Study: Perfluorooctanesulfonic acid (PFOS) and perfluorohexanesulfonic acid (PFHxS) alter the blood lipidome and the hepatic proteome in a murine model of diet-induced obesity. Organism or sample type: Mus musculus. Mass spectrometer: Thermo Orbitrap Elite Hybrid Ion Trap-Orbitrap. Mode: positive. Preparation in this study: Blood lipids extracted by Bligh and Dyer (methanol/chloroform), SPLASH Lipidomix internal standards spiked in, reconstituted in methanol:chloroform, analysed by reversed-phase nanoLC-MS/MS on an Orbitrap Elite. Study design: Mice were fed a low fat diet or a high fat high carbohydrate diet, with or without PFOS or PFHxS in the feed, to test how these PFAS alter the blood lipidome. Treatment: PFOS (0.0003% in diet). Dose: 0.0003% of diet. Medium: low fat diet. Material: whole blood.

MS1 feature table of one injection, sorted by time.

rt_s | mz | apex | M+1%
1396 | 698.365 | 9.6e2 | -
1396 | 530.215 | 8.2e2 | -
1396 | 389.251 | 7.5e2 | -
1398 | 394.301 | 1.8e3 | -
1398 | 391.150 | 1.3e3 | -
1399 | 432.090 | 1.3e3 | -
1399 | 474.793 | 8.3e2 | -
1405 | 413.077 | 3.4e3 | 28
1405 | 412.746 | 1.5e3 | -
1405 | 566.428 | 9.1e2 | -
1406 | 430.888 | 1.1e4 | -
1406 | 432.885 | 9.1e3 | 11
1406 | 428.891 | 5.4e3 | -
1406 | 452.870 | 3.4e3 | -
1406 | 454.867 | 2.4e3 | -
1406 | 436.879 | 1.0e3 | -
1408 | 404.233 | 8.9e2 | -
1408 | 1104.771 | 7.6e2 | -
1409 | 473.215 | 2.0e3 | -
1412 | 543.301 | 1.8e3 | 35
1412 | 589.312 | 1.0e3 | -
1412 | 560.328 | 8.2e2 | -
1414 | 780.458 | 1.3e4 | 39
1414 | 404.202 | 7.3e3 | 28
1414 | 487.791 | 6.0e3 | 50
1414 | 785.414 | 5.4e3 | 29
1414 | 382.220 | 5.3e3 | 32
1414 | 393.211 | 5.1e3 | -
1414 | 390.733 | 5.0e3 | 46
1414 | 763.432 | 4.5e3 | 40
1414 | 498.782 | 3.8e3 | 47
1414 | 609.309 | 3.5e3 | 27
1414 | 587.327 | 3.3e3 | -
1414 | 653.335 | 3.2e3 | -
1414 | 401.724 | 3.1e3 | 39
1414 | 631.353 | 3.0e3 | 43
1414 | 495.197 | 2.5e3 | 26
1414 | 496.304 | 2.3e3 | 50
1414 | 401.193 | 2.3e3 | 47
1414 | 498.251 | 1.8e3 | 47
1414 | 393.712 | 1.2e3 | -
1414 | 710.417 | 7.7e2 | -
1414 | 399.748 | 7.5e2 | -
1416 | 479.278 | 6.8e3 | 52
1416 | 501.260 | 6.0e3 | 46
1416 | 490.268 | 4.3e3 | 43
1416 | 611.161 | 2.0e3 | 23
1416 | 604.354 | 1.8e3 | -
1417 | 633.143 | 3.5e3 | 30
1419 | 600.868 | 9.9e2 | -
1421 | 740.464 | 7.8e3 | 32
1421 | 745.419 | 2.7e3 | 44
1421 | 723.437 | 2.5e3 | 42
1421 | 736.432 | 2.3e3 | -
1421 | 569.314 | 1.8e3 | -
1421 | 370.736 | 1.3e3 | -
1421 | 525.288 | 1.3e3 | -
1421 | 547.332 | 1.2e3 | -
1421 | 384.204 | 1.2e3 | -
1421 | 362.222 | 1.0e3 | -
1421 | 472.114 | 9.6e2 | -
1421 | 373.213 | 8.6e2 | -
1424 | 657.367 | 9.8e2 | -
1424 | 601.356 | 9.7e2 | -
1424 | 552.229 | 8.3e2 | -
1428 | 592.354 | 8.1e2 | -
1430 | 356.073 | 2.0e3 | -
1432 | 450.873 | 1.9e3 | -
1432 | 389.251 | 9.7e2 | -
1434 | 523.774 | 4.8e3 | 36
1434 | 520.264 | 2.5e3 | 52
1434 | 891.477 | 8.3e2 | -
1435 | 825.469 | 1.3e3 | -
1437 | 501.291 | 1.4e4 | 50
1437 | 509.804 | 1.1e4 | 49
1437 | 520.795 | 6.3e3 | 42
1437 | 512.282 | 5.5e3 | 55
1437 | 518.317 | 5.3e3 | 50
1437 | 574.242 | 1.1e3 | -
1437 | 431.892 | 8.8e2 | -
1437 | 433.889 | 8.3e2 | -
1437 | 847.451 | 7.9e2 | -
1439 | 523.273 | 9.6e3 | 18
1439 | 412.746 | 7.2e3 | 37
1439 | 426.215 | 6.5e3 | 33
1439 | 824.485 | 5.6e3 | 45
1439 | 404.233 | 5.3e3 | 47
1439 | 415.224 | 4.3e3 | 33
1439 | 423.737 | 3.7e3 | 37
1439 | 631.353 | 3.5e3 | 31
1439 | 421.259 | 3.2e3 | 39
1439 | 434.882 | 3.1e3 | -
1439 | 653.335 | 2.7e3 | 42
1439 | 675.379 | 2.6e3 | 34
1439 | 697.361 | 2.6e3 | 41
1439 | 423.206 | 2.3e3 | -
1439 | 807.458 | 2.2e3 | 49
1439 | 587.327 | 2.2e3 | 33
1439 | 829.440 | 1.7e3 | 38
1439 | 692.406 | 1.6e3 | -
1439 | 558.296 | 8.5e2 | 71
1439 | 781.443 | 8.3e2 | -
1439 | 903.444 | 7.5e2 | -
1444 | 591.359 | 1.1e3 | -
1444 | 608.385 | 8.8e2 | -
1446 | 784.490 | 3.3e3 | 44
1446 | 392.749 | 2.1e3 | -
1446 | 406.217 | 1.5e3 | -
1446 | 384.236 | 1.5e3 | 43
1446 | 613.341 | 1.3e3 | -
1446 | 635.385 | 1.1e3 | -
1446 | 657.367 | 9.2e2 | -
1446 | 382.220 | 7.4e2 | -
1447 | 789.446 | 1.3e3 | -
1447 | 767.464 | 1.1e3 | -
1450 | 474.291 | 9.4e2 | -
1450 | 404.202 | 8.1e2 | -
1455 | 540.330 | 6.1e3 | 55
1455 | 449.120 | 1.2e3 | -
1456 | 531.817 | 1.7e4 | 50
1456 | 545.286 | 1.2e4 | 50
1456 | 534.295 | 9.0e3 | 49
1456 | 452.870 | 3.0e3 | -
1456 | 454.867 | 2.5e3 | -
1456 | 869.495 | 1.2e3 | -
1456 | 872.818 | 1.1e3 | -
1456 | 456.864 | 1.1e3 | -
1458 | 542.808 | 1.1e4 | 53
1458 | 542.277 | 3.4e3 | 44
1458 | 434.882 | 3.2e3 | -
1458 | 371.316 | 2.9e3 | 21
1458 | 582.786 | 1.3e3 | 57
1458 | 652.873 | 9.5e2 | -
1458 | 563.282 | 9.3e2 | -
1458 | 613.274 | 8.3e2 | -
1460 | 596.255 | 9.9e2 | 64
1460 | 1059.791 | 8.2e2 | -
1462 | 741.388 | 1.4e3 | 41
1463 | 434.759 | 6.0e3 | 47
1463 | 426.246 | 5.1e3 | 51
1463 | 448.228 | 4.0e3 | 48
1463 | 437.237 | 3.5e3 | 39
1463 | 445.750 | 3.3e3 | 54
1463 | 443.273 | 2.3e3 | 58
1463 | 868.511 | 1.9e3 | 38
1463 | 719.406 | 1.6e3 | 32
1463 | 851.484 | 1.1e3 | -
1463 | 571.795 | 1.0e3 | 64
1464 | 445.219 | 1.6e3 | -
1464 | 580.308 | 1.4e3 | -
1464 | 632.357 | 7.6e2 | -
1467 | 360.033 | 1.9e3 | -
1467 | 382.015 | 1.0e3 | -
1471 | 431.225 | 4.2e3 | -
1471 | 414.762 | 1.7e3 | -
1471 | 425.753 | 1.1e3 | -
1471 | 417.240 | 9.2e2 | -
1471 | 657.367 | 8.0e2 | -
1475 | 556.308 | 1.4e4 | 52
1475 | 564.290 | 5.0e3 | 61
1475 | 930.548 | 7.6e2 | -
1476 | 567.299 | 1.8e4 | 42
1476 | 564.821 | 1.4e4 | 63
1476 | 562.343 | 1.1e4 | 50
1476 | 618.268 | 1.6e3 | 40
1476 | 604.800 | 1.5e3 | 45
1476 | 635.286 | 1.4e3 | -
1479 | 602.322 | 1.1e3 | 66
1481 | 593.809 | 1.2e3 | 64
1481 | 613.313 | 8.3e2 | -
1484 | 456.772 | 4.5e3 | 37
1484 | 448.259 | 3.4e3 | 36
1484 | 465.286 | 2.3e3 | 48
1484 | 467.763 | 2.1e3 | -
1484 | 459.250 | 1.5e3 | 74
1484 | 785.414 | 8.0e2 | -
1487 | 470.241 | 2.7e3 | 41
1487 | 913.521 | 1.2e3 | -
1487 | 585.295 | 1.1e3 | -
1487 | 594.290 | 8.5e2 | 55
1490 | 589.312 | 1.7e4 | 52
1490 | 586.834 | 1.7e4 | 53
1490 | 578.321 | 1.6e4 | 57
1490 | 584.357 | 1.2e4 | 57
1490 | 586.303 | 4.5e3 | 51
1490 | 436.775 | 1.5e3 | -
1490 | 957.548 | 1.2e3 | -
1490 | 428.262 | 1.2e3 | -
1490 | 1001.573 | 1.1e3 | -
1490 | 432.090 | 1.0e3 | -
1490 | 608.210 | 8.1e2 | -
1493 | 721.351 | 1.5e3 | 76
1493 | 657.300 | 1.3e3 | 51
1493 | 635.326 | 1.0e3 | 64
1493 | 447.766 | 9.9e2 | -
1493 | 635.384 | 8.5e2 | -
1496 | 640.281 | 1.1e3 | 74
1497 | 607.308 | 1.5e3 | 72
1500 | 624.335 | 1.5e3 | 62
1502 | 615.822 | 1.4e3 | 65
1502 | 469.328 | 1.3e3 | -
1502 | 626.813 | 1.1e3 | 77
1503 | 430.888 | 1.1e4 | -
1503 | 432.885 | 8.2e3 | -
1503 | 428.891 | 5.4e3 | -
1503 | 452.870 | 3.3e3 | -
1503 | 454.867 | 3.0e3 | -
1503 | 470.272 | 2.6e3 | 51
1503 | 413.077 | 2.3e3 | 32
1503 | 389.251 | 1.2e3 | -
1503 | 637.803 | 9.8e2 | -
1503 | 736.433 | 8.5e2 | -
1503 | 489.246 | 7.9e2 | -
1506 | 478.786 | 3.4e3 | 83
1506 | 492.254 | 3.1e3 | 39
1506 | 371.316 | 2.6e3 | 31
1506 | 489.777 | 2.4e3 | 37
1506 | 481.263 | 2.2e3 | 36
1506 | 487.299 | 1.5e3 | -
1506 | 679.312 | 1.2e3 | 67
1508 | 611.325 | 1.8e4 | 59
1508 | 606.370 | 1.5e4 | 67
1508 | 608.317 | 4.8e3 | 56
1508 | 651.805 | 8.3e2 | -
1508 | 741.388 | 8.2e2 | -
1511 | 458.788 | 1.7e3 | 32
1511 | 574.319 | 7.7e2 | -
1513 | 629.321 | 2.3e3 | -
1513 | 450.275 | 2.3e3 | -
1513 | 469.779 | 1.7e3 | -
1513 | 637.835 | 1.4e3 | 90
1513 | 657.339 | 1.3e3 | 55
1513 | 648.826 | 1.3e3 | 79
1513 | 472.256 | 1.2e3 | -
1513 | 467.301 | 9.1e2 | -
1513 | 659.817 | 9.0e2 | -
1517 | 652.342 | 1.4e3 | -
1517 | 662.295 | 1.0e3 | -
1519 | 646.348 | 1.6e3 | 54
1522 | 630.330 | 3.3e3 | 84
1526 | 630.860 | 1.8e4 | 60
1526 | 622.347 | 1.7e4 | 66
1526 | 628.383 | 1.6e4 | 72
1526 | 633.338 | 1.2e4 | 63
1526 | 500.799 | 2.0e3 | -
1526 | 492.285 | 1.8e3 | 44
1526 | 629.823 | 1.4e3 | -
1526 | 511.790 | 1.0e3 | 57
1526 | 701.325 | 9.6e2 | -
1526 | 514.267 | 8.9e2 | -
1526 | 1045.600 | 8.0e2 | -
1528 | 651.836 | 1.3e3 | -
1530 | 659.848 | 1.8e3 | 56
1530 | 431.092 | 1.7e3 | -
1530 | 662.326 | 8.0e2 | 116
1532 | 670.839 | 1.5e3 | 66
1532 | 668.361 | 1.5e3 | 72
1532 | 489.314 | 1.1e3 | -
1532 | 522.114 | 8.4e2 | -
1534 | 361.139 | 2.0e3 | -
1534 | 651.334 | 1.8e3 | -
1534 | 480.801 | 1.8e3 | -
1534 | 775.706 | 1.1e3 | 122
1534 | 676.875 | 8.5e2 | -
1534 | 383.121 | 7.9e2 | -
1534 | 494.270 | 7.8e2 | -
1537 | 356.073 | 2.0e3 | -
1537 | 679.352 | 1.2e3 | 54
1540 | 652.873 | 1.7e4 | 65
1540 | 644.360 | 1.6e4 | 60
1540 | 650.396 | 1.5e4 | 57
1540 | 655.351 | 1.0e4 | 65
1540 | 652.343 | 2.6e3 | 65
1540 | 723.339 | 7.5e2 | -
1544 | 522.812 | 1.2e3 | -
1544 | 525.289 | 9.9e2 | -
1544 | 514.298 | 9.7e2 | -
1546 | 681.861 | 1.5e3 | -
1546 | 760.219 | 1.3e3 | 63
1546 | 653.143 | 1.1e3 | -
1546 | 690.159 | 8.8e2 | -
1546 | 690.876 | 8.0e2 | -
1546 | 444.564 | 7.9e2 | 104
1548 | 692.852 | 1.2e3 | 85
1548 | 450.260 | 9.0e2 | -
1550 | 494.301 | 1.7e3 | 40
1550 | 673.348 | 1.6e3 | 74
1550 | 701.366 | 1.0e3 | -
1550 | 457.234 | 7.7e2 | -
1551 | 502.815 | 1.7e3 | 51
1551 | 513.805 | 1.1e3 | -
1551 | 690.374 | 1.1e3 | -
1551 | 511.328 | 7.5e2 | -
1554 | 674.887 | 1.3e4 | 62
1554 | 666.373 | 1.2e4 | 61
1554 | 672.409 | 1.1e4 | 65
1554 | 677.364 | 7.9e3 | 62
1554 | 459.239 | 2.6e3 | 44
1554 | 442.933 | 9.4e2 | -
1557 | 674.356 | 1.8e3 | 72
1557 | 437.257 | 1.8e3 | 64
1559 | 457.922 | 8.6e2 | -
1559 | 682.363 | 8.3e2 | -
1562 | 452.870 | 3.0e3 | -
1562 | 454.867 | 2.8e3 | -
1562 | 450.873 | 1.5e3 | -
1562 | 703.874 | 1.4e3 | 72
1562 | 536.312 | 1.3e3 | -
1562 | 544.825 | 1.1e3 | -
1562 | 456.864 | 1.1e3 | -
1562 | 714.865 | 7.9e2 | -
1566 | 695.361 | 1.5e3 | -
1566 | 443.141 | 1.3e3 | -
1566 | 432.091 | 1.0e3 | 45
1566 | 712.388 | 1.0e3 | 46
1568 | 696.900 | 7.5e3 | 83
1568 | 694.422 | 7.4e3 | 76
1568 | 688.386 | 7.1e3 | 64
1568 | 699.378 | 3.6e3 | 78
1568 | 473.915 | 1.8e3 | 53
1568 | 457.608 | 1.7e3 | 86
1568 | 464.150 | 8.5e2 | -
1568 | 471.909 | 8.3e2 | -
1570 | 685.909 | 1.8e4 | 61
1570 | 451.933 | 2.7e3 | 76
1570 | 464.936 | 1.4e3 | 75
1570 | 516.314 | 1.3e3 | 77
1570 | 459.260 | 1.2e3 | 86
1570 | 535.819 | 1.1e3 | -
1570 | 472.263 | 9.2e2 | -
1570 | 533.340 | 8.8e2 | -
1570 | 466.587 | 8.2e2 | -
1570 | 723.379 | 8.1e2 | -
1572 | 428.891 | 4.2e3 | -
1572 | 524.827 | 1.5e3 | 77
1572 | 470.611 | 9.0e2 | 59
1572 | 695.863 | 8.8e2 | 126
1573 | 434.882 | 2.9e3 | -
1573 | 452.602 | 1.2e3 | -
1573 | 598.358 | 7.7e2 | -
1575 | 430.888 | 9.9e3 | 10
1575 | 436.879 | 8.3e2 | -
1577 | 558.325 | 7.6e2 | -
1578 | 832.241 | 8.6e2 | -
1580 | 479.611 | 1.2e3 | 84
1580 | 353.222 | 9.5e2 | -
1580 | 717.374 | 9.2e2 | 68
1580 | 566.838 | 7.5e2 | -
1582 | 413.077 | 2.9e3 | 28
1582 | 417.210 | 9.7e2 | -
1582 | 485.286 | 8.9e2 | 75
1582 | 725.887 | 8.8e2 | -
1582 | 576.844 | 8.4e2 | -
1584 | 699.408 | 1.3e4 | 62
1584 | 707.922 | 8.8e3 | 77
1584 | 718.913 | 4.9e3 | 66
1584 | 716.435 | 4.4e3 | 70
1584 | 466.608 | 3.2e3 | 63
1584 | 472.284 | 2.0e3 | 90
1584 | 488.590 | 2.0e3 | 65
1584 | 473.936 | 1.3e3 | -
1584 | 968.796 | 1.1e3 | -
1585 | 710.400 | 4.4e3 | 72
1585 | 721.390 | 2.6e3 | 65
1585 | 538.327 | 1.8e3 | 52
1585 | 555.354 | 1.1e3 | -
1585 | 392.288 | 1.1e3 | -
1585 | 486.938 | 7.4e2 | 79
1587 | 355.126 | 2.8e3 | -
1587 | 546.841 | 2.2e3 | 59
1587 | 477.959 | 8.7e2 | -
1595 | 486.959 | 1.6e3 | -
1595 | 523.114 | 1.0e3 | -
1596 | 729.935 | 4.7e3 | 66
1596 | 787.840 | 2.2e3 | -
1596 | 740.926 | 2.1e3 | -
1596 | 732.914 | 1.5e3 | 48
1598 | 721.422 | 6.6e3 | 59
1598 | 738.448 | 2.8e3 | 73
1598 | 503.265 | 1.1e3 | -
1598 | 488.611 | 1.0e3 | 88
1599 | 481.284 | 2.6e3 | 57
1599 | 487.294 | 1.0e3 | -
1599 | 494.286 | 1.0e3 | 83
1599 | 510.634 | 8.7e2 | -
1601 | 741.428 | 1.8e3 | 49
1601 | 732.413 | 1.4e3 | -
1601 | 743.403 | 1.0e3 | -
1601 | 501.614 | 7.6e2 | 61
1601 | 739.889 | 7.5e2 | -
1602 | 568.854 | 1.7e3 | 77
1603 | 560.340 | 1.8e3 | 39
1603 | 739.451 | 1.1e3 | -
1603 | 579.845 | 9.1e2 | -
1603 | 1059.791 | 7.8e2 | -
1606 | 577.367 | 1.4e3 | -
1609 | 496.293 | 1.9e3 | 54
1610 | 752.450 | 2.1e3 | 61
1610 | 501.635 | 1.3e3 | 94
1610 | 762.939 | 1.1e3 | 91
